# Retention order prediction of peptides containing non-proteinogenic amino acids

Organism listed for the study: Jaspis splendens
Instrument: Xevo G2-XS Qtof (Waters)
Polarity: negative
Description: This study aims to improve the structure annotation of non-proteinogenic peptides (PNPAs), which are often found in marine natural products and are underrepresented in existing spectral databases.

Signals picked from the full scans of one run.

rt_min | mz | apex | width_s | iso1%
0.70 | 134.986 | 6.9e2 | 1 | -
0.70 | 206.973 | 2.1e3 | 3 | -
0.70 | 178.978 | 2.7e3 | 4 | 4
0.72 | 178.982 | 1.6e3 | 1 | -
0.73 | 174.956 | 1.1e3 | 2 | -
0.77 | 235.925 | 7.9e2 | 1 | -
0.77 | 206.973 | 6.9e2 | 2 | -
0.78 | 400.904 | 7.6e2 | 0 | -
0.78 | 672.864 | 8.9e2 | 1 | -
0.78 | 604.876 | 1.5e3 | 1 | 12
0.78 | 520.912 | 1.3e3 | 2 | 11
0.78 | 588.892 | 7.3e2 | 1 | -
0.79 | 452.926 | 1.9e3 | 3 | -
0.79 | 332.919 | 1.4e3 | 1 | 12
0.79 | 772.793 | 7.2e2 | 1 | -
0.79 | 384.935 | 2.6e3 | 3 | -
0.79 | 604.867 | 1.2e3 | 2 | -
0.79 | 316.948 | 5.1e3 | 3 | 9
0.79 | 112.986 | 1.0e4 | 3 | -
0.79 | 636.823 | 9.2e2 | 1 | 14
0.80 | 248.961 | 1.0e4 | 3 | -
0.80 | 468.897 | 2.2e3 | 2 | 10
0.80 | 536.888 | 2.0e3 | 3 | -
0.80 | 264.935 | 2.0e3 | 2 | -
0.80 | 536.881 | 1.7e3 | 2 | -
0.80 | 180.973 | 3.1e3 | 3 | 3
0.80 | 620.843 | 1.3e3 | 2 | 18
0.80 | 772.801 | 9.7e2 | 1 | -
0.80 | 416.887 | 7.7e2 | 1 | -
0.80 | 840.781 | 6.9e2 | 2 | -
0.80 | 332.923 | 2.6e3 | 2 | -
0.80 | 552.858 | 2.0e3 | 1 | -
0.80 | 484.868 | 1.2e3 | 2 | -
0.80 | 688.841 | 1.0e3 | 3 | -
0.80 | 568.842 | 7.3e2 | 1 | -
0.80 | 788.771 | 7.0e2 | 1 | -
0.80 | 756.814 | 9.6e2 | 2 | -
0.80 | 704.811 | 7.5e2 | 2 | -
0.80 | 400.911 | 1.7e3 | 2 | -
0.81 | 688.830 | 1.0e3 | 2 | -
0.81 | 235.929 | 8.2e2 | 1 | -
0.81 | 348.899 | 8.1e2 | 1 | -
0.81 | 468.911 | 8.0e2 | 1 | -
0.82 | 468.901 | 8.4e2 | 1 | -
0.84 | 300.911 | 9.9e2 | 2 | -
0.84 | 360.877 | 7.9e2 | 2 | -
0.85 | 628.742 | 7.8e2 | 1 | -
0.85 | 294.891 | 1.4e3 | 2 | -
0.85 | 492.802 | 8.7e2 | 1 | -
0.86 | 292.892 | 7.2e3 | 3 | -
0.86 | 550.772 | 1.5e3 | 1 | -
0.86 | 310.900 | 1.2e3 | 2 | 14
0.86 | 413.827 | 8.2e2 | 2 | -
0.86 | 232.925 | 7.3e3 | 3 | -
0.86 | 154.947 | 3.1e3 | 2 | -
0.86 | 370.870 | 1.5e3 | 2 | -
0.86 | 172.958 | 5.6e3 | 3 | -
0.86 | 430.833 | 1.6e3 | 1 | -
0.86 | 352.858 | 4.8e3 | 3 | 25
0.86 | 412.825 | 3.2e3 | 2 | -
0.86 | 552.773 | 6.9e2 | 1 | -
0.86 | 490.801 | 2.5e3 | 2 | 37
0.86 | 353.854 | 8.7e2 | 1 | -
0.87 | 233.924 | 1.1e3 | 3 | -
0.87 | 293.892 | 1.5e3 | 1 | -
0.87 | 234.924 | 1.0e3 | 2 | -
0.87 | 430.838 | 8.8e2 | 1 | -
0.90 | 199.805 | 8.7e2 | 1 | -
0.90 | 243.019 | 3.0e3 | 2 | -
0.90 | 195.811 | 1.6e3 | 2 | -
0.91 | 197.809 | 1.7e3 | 1 | -
0.91 | 195.051 | 3.8e3 | 3 | 7
0.92 | 197.808 | 1.5e3 | 1 | -
0.94 | 274.990 | 2.0e3 | 3 | -
0.95 | 258.994 | 7.3e2 | 1 | -
0.96 | 195.048 | 1.5e3 | 1 | -
0.96 | 389.060 | 2.8e3 | 2 | 12
0.96 | 211.987 | 1.7e3 | 2 | -
0.96 | 748.100 | 1.3e3 | 1 | -
0.96 | 306.963 | 1.5e3 | 2 | -
0.97 | 748.093 | 2.9e3 | 2 | -
0.97 | 469.015 | 1.2e3 | 3 | 25
0.97 | 769.975 | 1.9e3 | 2 | 27
0.97 | 749.110 | 7.4e2 | 1 | -
0.98 | 456.944 | 1.7e3 | 2 | 23
0.98 | 96.960 | 1.4e3 | 2 | -
0.98 | 437.986 | 1.2e3 | 2 | -
0.98 | 770.002 | 7.0e2 | 1 | -
0.98 | 358.028 | 2.0e5 | 2 | 12
0.98 | 362.017 | 7.4e2 | 1 | 10
0.98 | 717.061 | 1.3e3 | 2 | 36
0.99 | 739.048 | 1.4e3 | 2 | 21
0.99 | 769.961 | 8.8e2 | 1 | 33
1.00 | 424.035 | 9.2e2 | 1 | -
1.01 | 227.002 | 6.9e2 | 2 | -
1.03 | 424.039 | 2.3e3 | 2 | -
1.03 | 360.034 | 1.1e3 | 1 | -
1.05 | 424.055 | 9.0e2 | 2 | -
1.11 | 359.028 | 7.3e2 | 2 | -
1.18 | 424.038 | 2.1e3 | 10 | 16
1.22 | 424.039 | 1.8e3 | 5 | -
1.27 | 424.047 | 1.1e3 | 1 | -
1.35 | 359.036 | 7.1e2 | 3 | -
1.39 | 424.040 | 1.4e3 | 2 | -
1.39 | 424.037 | 1.4e3 | 4 | 20
1.40 | 456.949 | 6.9e2 | 2 | 13
1.43 | 456.937 | 7.6e2 | 1 | 14
1.47 | 96.959 | 9.0e2 | 2 | -
1.47 | 424.038 | 1.1e3 | 3 | 23
1.48 | 456.937 | 7.8e2 | 2 | -
1.48 | 456.945 | 9.1e2 | 4 | -
1.49 | 456.953 | 8.0e2 | 1 | -
1.51 | 769.972 | 7.4e2 | 1 | -
1.53 | 96.960 | 1.1e3 | 3 | -
1.53 | 424.029 | 7.7e2 | 1 | -
1.55 | 456.944 | 1.1e3 | 6 | -
1.55 | 424.039 | 1.1e3 | 1 | -
1.56 | 769.979 | 9.0e2 | 5 | -
1.56 | 456.951 | 1.2e3 | 1 | -
1.60 | 769.965 | 7.0e2 | 1 | -
1.61 | 424.036 | 9.0e2 | 5 | -
1.61 | 769.980 | 9.1e2 | 1 | 28
1.62 | 361.031 | 8.6e2 | 4 | -
1.63 | 361.025 | 7.8e2 | 1 | -
1.65 | 424.040 | 8.9e2 | 2 | -
1.66 | 361.028 | 1.1e3 | 3 | 32
1.66 | 361.037 | 7.3e2 | 1 | -
1.67 | 456.949 | 1.2e3 | 2 | -
1.69 | 424.035 | 8.6e2 | 2 | -
1.70 | 361.034 | 8.7e2 | 1 | -
1.70 | 456.942 | 1.2e3 | 1 | -
1.71 | 769.990 | 6.9e2 | 1 | -
1.72 | 456.944 | 1.3e3 | 3 | 34
1.74 | 424.038 | 7.7e2 | 4 | -
1.74 | 361.028 | 1.5e3 | 4 | -
1.74 | 96.957 | 9.3e2 | 1 | -
1.75 | 437.985 | 9.8e2 | 4 | -
1.76 | 456.948 | 1.4e3 | 1 | -
1.76 | 358.028 | 1.2e5 | 20 | -
1.76 | 360.026 | 1.3e4 | 20 | -
1.77 | 717.062 | 8.1e2 | 6 | 31
1.77 | 359.031 | 1.5e4 | 20 | -
1.77 | 96.960 | 1.3e3 | 6 | -
1.77 | 96.963 | 7.0e2 | 1 | -
1.78 | 424.044 | 8.0e2 | 1 | -
1.78 | 361.035 | 1.4e3 | 1 | -
1.79 | 456.945 | 1.5e3 | 2 | -
1.80 | 456.955 | 7.6e2 | 1 | -
1.81 | 424.049 | 1.2e3 | 2 | -
1.82 | 456.938 | 8.6e2 | 2 | -
1.87 | 360.023 | 1.1e3 | 1 | -
1.90 | 440.033 | 1.3e3 | 5 | -
1.93 | 522.953 | 1.1e3 | 1 | -
1.94 | 522.947 | 8.3e2 | 1 | -
1.95 | 849.082 | 1.6e3 | 1 | -
1.95 | 96.962 | 9.7e2 | 1 | -
1.95 | 522.959 | 8.8e2 | 1 | 39
1.96 | 241.002 | 1.2e3 | 1 | -
1.96 | 440.029 | 1.3e3 | 2 | -
1.96 | 424.085 | 8.4e2 | 2 | -
1.96 | 903.007 | 7.5e2 | 1 | -
1.97 | 522.956 | 1.1e3 | 2 | -
1.97 | 771.133 | 7.7e2 | 1 | -
1.97 | 1328.050 | 7.5e2 | 4 | -
1.98 | 902.023 | 7.3e2 | 1 | -
1.98 | 901.997 | 1.4e3 | 3 | 38
1.98 | 299.990 | 1.1e3 | 1 | -
1.98 | 440.037 | 1.2e3 | 2 | 18
1.99 | 894.148 | 1.3e3 | 3 | -
1.99 | 846.067 | 8.4e2 | 1 | -
1.99 | 358.025 | 7.7e2 | 0 | -
2.00 | 850.098 | 9.6e2 | 1 | -
2.00 | 894.124 | 7.3e2 | 2 | -
2.00 | 769.119 | 2.7e3 | 1 | -
2.00 | 771.133 | 7.2e2 | 2 | -
2.00 | 851.083 | 9.9e2 | 2 | -
2.00 | 846.080 | 7.5e2 | 1 | 81
2.01 | 901.996 | 1.8e3 | 3 | -
2.01 | 440.028 | 7.0e2 | 1 | -
2.01 | 96.959 | 1.6e3 | 4 | -
2.01 | 902.009 | 1.2e3 | 2 | -
2.02 | 423.029 | 8.7e2 | 1 | -
2.02 | 894.137 | 1.2e3 | 2 | -
2.02 | 505.994 | 1.1e3 | 4 | -
2.02 | 769.128 | 4.7e3 | 2 | -
2.02 | 424.263 | 1.0e3 | 3 | -
2.02 | 424.039 | 3.7e5 | 7 | 16
2.02 | 849.084 | 4.3e3 | 5 | 32
2.02 | 424.371 | 8.6e2 | 2 | -
2.02 | 251.493 | 8.3e2 | 3 | 20
2.02 | 505.984 | 7.2e2 | 2 | -
2.02 | 850.104 | 1.6e3 | 1 | -
2.02 | 771.121 | 1.0e3 | 1 | -
2.03 | 503.995 | 5.5e3 | 4 | -
2.03 | 299.985 | 1.7e3 | 3 | 13
2.03 | 358.022 | 7.7e2 | 2 | -
2.03 | 426.037 | 3.9e4 | 7 | 16
2.03 | 251.498 | 8.7e2 | 1 | -
2.03 | 96.960 | 1.8e3 | 5 | -
2.03 | 428.040 | 1.7e3 | 4 | -
2.03 | 770.128 | 1.6e3 | 3 | -
2.04 | 96.964 | 1.0e3 | 1 | -
2.05 | 894.149 | 9.4e2 | 1 | -
2.05 | 440.030 | 7.0e2 | 2 | -
2.05 | 522.953 | 1.1e3 | 5 | -
2.05 | 586.089 | 7.1e2 | 1 | 35
2.06 | 440.036 | 7.5e2 | 1 | -
2.06 | 522.957 | 1.1e3 | 1 | -
2.06 | 586.093 | 1.1e3 | 2 | -
2.07 | 358.024 | 8.8e2 | 4 | -
2.08 | 427.032 | 9.2e2 | 1 | -
2.08 | 440.029 | 8.4e2 | 3 | -
2.12 | 315.041 | 1.2e3 | 3 | -
2.14 | 315.046 | 8.3e2 | 1 | -
2.17 | 454.049 | 8.0e2 | 2 | -
2.20 | 519.088 | 6.9e2 | 1 | -
2.21 | 547.067 | 1.5e3 | 3 | 24
2.22 | 519.071 | 1.6e3 | 5 | -
2.25 | 519.079 | 1.4e3 | 1 | -
2.26 | 424.035 | 1.2e3 | 3 | -
2.27 | 519.074 | 1.3e3 | 0 | -
2.30 | 547.069 | 1.1e3 | 1 | -
2.31 | 424.040 | 1.7e3 | 1 | -
2.32 | 519.072 | 9.7e2 | 3 | -
2.34 | 424.044 | 1.2e3 | 1 | -
2.34 | 193.018 | 2.5e3 | 3 | -
2.34 | 278.071 | 3.6e3 | 3 | -
2.34 | 424.037 | 1.3e3 | 3 | -
2.35 | 74.991 | 1.0e3 | 3 | -
2.35 | 182.028 | 4.2e3 | 3 | -
2.35 | 328.072 | 7.6e2 | 2 | -
2.35 | 195.032 | 1.8e3 | 3 | -
2.36 | 328.076 | 9.1e2 | 0 | -
2.37 | 547.071 | 9.5e2 | 1 | -
2.38 | 424.041 | 9.6e2 | 1 | 15
2.38 | 519.077 | 8.5e2 | 1 | -
2.41 | 547.063 | 8.2e2 | 3 | -
2.45 | 519.077 | 7.6e2 | 2 | -
2.46 | 454.054 | 7.2e2 | 2 | -
2.48 | 454.048 | 9.3e2 | 3 | -
2.50 | 424.041 | 7.3e2 | 3 | -
2.57 | 299.047 | 8.9e2 | 3 | -
2.65 | 226.017 | 7.7e2 | 2 | -
2.65 | 226.012 | 7.1e2 | 3 | -
2.66 | 226.021 | 8.3e2 | 1 | -
2.67 | 398.971 | 1.6e3 | 3 | 24
2.69 | 901.150 | 1.0e3 | 1 | -
2.69 | 1200.210 | 9.4e2 | 1 | -
2.69 | 284.020 | 8.7e2 | 1 | -
2.70 | 257.043 | 4.1e3 | 5 | -
2.70 | 174.068 | 3.1e3 | 4 | -
2.70 | 899.154 | 7.1e3 | 4 | -
2.70 | 301.045 | 2.7e4 | 5 | -
2.70 | 1199.209 | 2.3e3 | 3 | -
2.70 | 258.032 | 1.4e3 | 1 | -
2.70 | 146.061 | 6.7e3 | 5 | -
2.71 | 599.101 | 1.4e5 | 4 | 25
2.71 | 217.074 | 7.4e2 | 2 | -
2.71 | 299.047 | 4.7e5 | 5 | 13
2.71 | 256.040 | 3.2e4 | 5 | -
2.71 | 299.326 | 2.7e3 | 2 | -
2.71 | 1499.265 | 1.3e3 | 3 | 83
2.71 | 1799.299 | 6.9e2 | 2 | -
2.71 | 1200.207 | 1.3e3 | 1 | -
2.71 | 1800.327 | 7.1e2 | 1 | 89
2.71 | 900.154 | 2.7e3 | 3 | -
2.71 | 147.065 | 7.6e2 | 3 | 13
2.71 | 1499.235 | 7.3e2 | 1 | -
2.72 | 282.020 | 1.1e4 | 5 | 13
2.72 | 241.028 | 7.8e2 | 3 | -
2.72 | 302.046 | 3.0e3 | 4 | 14
2.72 | 258.038 | 2.0e3 | 3 | -
2.72 | 80.965 | 2.0e3 | 4 | -
2.72 | 1199.199 | 1.3e3 | 2 | -
2.73 | 901.155 | 1.7e3 | 2 | -
2.73 | 258.049 | 9.0e2 | 1 | -
2.73 | 283.016 | 7.7e2 | 1 | -
2.73 | 901.140 | 7.6e2 | 1 | -
2.74 | 901.156 | 6.9e2 | 1 | -
2.74 | 258.035 | 1.1e3 | 1 | -
2.76 | 398.971 | 1.7e3 | 4 | -
2.80 | 301.055 | 1.6e3 | 1 | -
2.82 | 146.063 | 6.9e2 | 1 | -
2.92 | 300.055 | 7.9e2 | 1 | 15
2.93 | 300.043 | 7.4e2 | 2 | -
2.95 | 300.049 | 7.0e2 | 1 | 29
3.17 | 299.047 | 2.3e3 | 4 | -
3.21 | 137.024 | 2.5e3 | 3 | -
3.26 | 299.046 | 1.9e3 | 11 | -
3.44 | 177.018 | 1.2e3 | 1 | -
3.48 | 177.020 | 4.0e3 | 3 | 13
3.48 | 412.991 | 1.9e3 | 2 | -
3.48 | 409.999 | 7.1e2 | 1 | -
3.48 | 133.029 | 8.5e3 | 3 | 11
3.48 | 241.088 | 1.1e3 | 1 | -
3.49 | 179.036 | 9.7e4 | 3 | 10
3.49 | 135.045 | 1.5e4 | 3 | 9
3.49 | 299.046 | 2.7e3 | 4 | -
3.49 | 411.990 | 8.1e3 | 3 | -
3.49 | 413.006 | 9.0e2 | 1 | -
3.50 | 136.050 | 1.1e3 | 2 | -
3.51 | 136.046 | 8.7e2 | 1 | -
3.53 | 299.045 | 1.5e3 | 3 | -
3.53 | 411.997 | 1.1e3 | 1 | -
3.54 | 532.074 | 8.9e2 | 2 | 26
3.55 | 531.101 | 8.9e2 | 1 | -
3.55 | 530.081 | 8.7e3 | 3 | 24
3.58 | 232.071 | 1.6e3 | 1 | -
3.60 | 231.070 | 2.6e4 | 3 | 11
3.62 | 232.072 | 1.3e3 | 1 | -
3.62 | 299.044 | 9.1e2 | 3 | -
3.64 | 299.047 | 1.1e3 | 3 | -
3.69 | 447.092 | 7.8e2 | 1 | -
3.70 | 530.082 | 1.5e3 | 3 | 35
3.71 | 299.048 | 7.7e2 | 1 | -
3.74 | 299.047 | 9.1e2 | 2 | -
3.80 | 431.100 | 1.1e3 | 1 | -
3.81 | 299.046 | 9.5e2 | 1 | -
3.84 | 431.097 | 1.2e3 | 2 | -
3.84 | 447.095 | 2.1e3 | 3 | -
3.91 | 299.044 | 7.5e2 | 2 | -
3.92 | 418.086 | 7.8e2 | 1 | -
3.92 | 416.074 | 8.1e2 | 2 | -
3.92 | 432.097 | 7.2e2 | 1 | -
3.93 | 417.084 | 6.5e3 | 3 | 17
3.93 | 577.154 | 8.8e2 | 2 | 24
3.95 | 299.042 | 7.6e2 | 3 | 11
3.99 | 593.153 | 2.1e3 | 2 | 29
4.00 | 576.022 | 7.4e2 | 1 | -
4.00 | 917.127 | 8.2e2 | 1 | 34
4.00 | 299.042 | 1.0e3 | 1 | -
4.01 | 1512.891 | 1.2e3 | 0 | -
4.01 | 299.048 | 7.5e2 | 3 | -
4.01 | 434.110 | 2.0e3 | 1 | -
4.01 | 1728.457 | 8.0e2 | 0 | -
4.01 | 863.728 | 8.3e2 | 1 | -
4.02 | 863.207 | 1.8e4 | 2 | 44
4.02 | 1295.315 | 9.8e3 | 1 | 79
4.02 | 1079.261 | 4.9e3 | 1 | 117
4.02 | 1295.817 | 4.5e3 | 2 | 172
4.02 | 1728.429 | 1.9e3 | 1 | 42
4.02 | 1511.373 | 1.9e3 | 2 | 138
4.02 | 1728.938 | 1.5e3 | 1 | 20
4.02 | 863.703 | 8.7e2 | 2 | -
4.02 | 1944.966 | 8.2e2 | 1 | 35
4.02 | 434.104 | 2.0e3 | 1 | 12
4.02 | 1511.352 | 8.5e2 | 1 | -
4.03 | 1872.121 | 8.5e2 | 1 | -
4.03 | 431.100 | 5.1e5 | 4 | 21
4.03 | 431.313 | 4.3e3 | 1 | -
4.03 | 431.435 | 2.6e3 | 1 | -
4.04 | 863.712 | 1.3e3 | 1 | -
4.04 | 865.237 | 7.4e2 | 1 | -
4.04 | 1872.802 | 9.1e2 | 2 | 24
4.04 | 1727.421 | 8.3e2 | 1 | 147
4.04 | 434.107 | 2.4e3 | 1 | 12
4.04 | 431.328 | 2.1e3 | 3 | -
4.04 | 1512.911 | 7.6e2 | 2 | -
4.04 | 1729.423 | 7.5e2 | 1 | -
4.05 | 311.058 | 2.4e3 | 3 | 22
4.05 | 865.212 | 2.0e3 | 3 | -
4.05 | 299.046 | 8.4e2 | 1 | -
4.05 | 1727.927 | 1.1e3 | 2 | 44
4.06 | 116.929 | 9.2e2 | 1 | -
4.06 | 1728.449 | 7.0e2 | 1 | -
4.07 | 431.146 | 1.2e3 | 6 | -
4.07 | 431.151 | 7.0e2 | 1 | -
4.07 | 1297.299 | 6.9e2 | 1 | -
4.08 | 917.123 | 1.0e3 | 4 | -
4.08 | 434.106 | 1.2e3 | 1 | -
4.09 | 916.117 | 1.5e3 | 3 | -
4.09 | 434.112 | 1.1e3 | 1 | -
4.09 | 917.135 | 7.2e2 | 1 | 51
4.10 | 531.026 | 8.8e2 | 2 | -
4.12 | 576.022 | 1.1e3 | 2 | -
4.13 | 299.044 | 9.3e2 | 2 | -
4.14 | 235.060 | 8.9e2 | 1 | -
4.16 | 909.214 | 1.0e3 | 1 | 69
4.19 | 879.205 | 1.5e3 | 3 | -
4.19 | 896.199 | 1.0e3 | 2 | 36
4.19 | 447.095 | 2.0e4 | 4 | 22
4.19 | 445.077 | 9.7e2 | 3 | -
4.19 | 895.192 | 1.8e3 | 3 | -
4.19 | 299.049 | 7.4e2 | 2 | -
4.21 | 463.120 | 7.2e2 | 1 | -
4.22 | 909.210 | 1.6e3 | 3 | 49
4.23 | 606.037 | 1.0e3 | 1 | 25
4.23 | 463.114 | 2.4e3 | 1 | -
4.24 | 561.045 | 7.2e2 | 1 | -
4.24 | 461.111 | 5.8e4 | 3 | 23
4.24 | 923.228 | 4.7e3 | 2 | 46
4.24 | 341.067 | 8.0e2 | 2 | -
4.25 | 559.079 | 8.4e2 | 1 | 23
4.25 | 299.044 | 8.3e2 | 3 | -
4.26 | 341.070 | 1.0e3 | 1 | -
4.26 | 561.035 | 7.1e2 | 3 | 36
4.26 | 579.043 | 8.7e2 | 1 | -
4.28 | 447.101 | 1.0e3 | 2 | -
4.31 | 432.102 | 1.6e3 | 4 | 22
4.36 | 299.053 | 8.1e2 | 1 | -
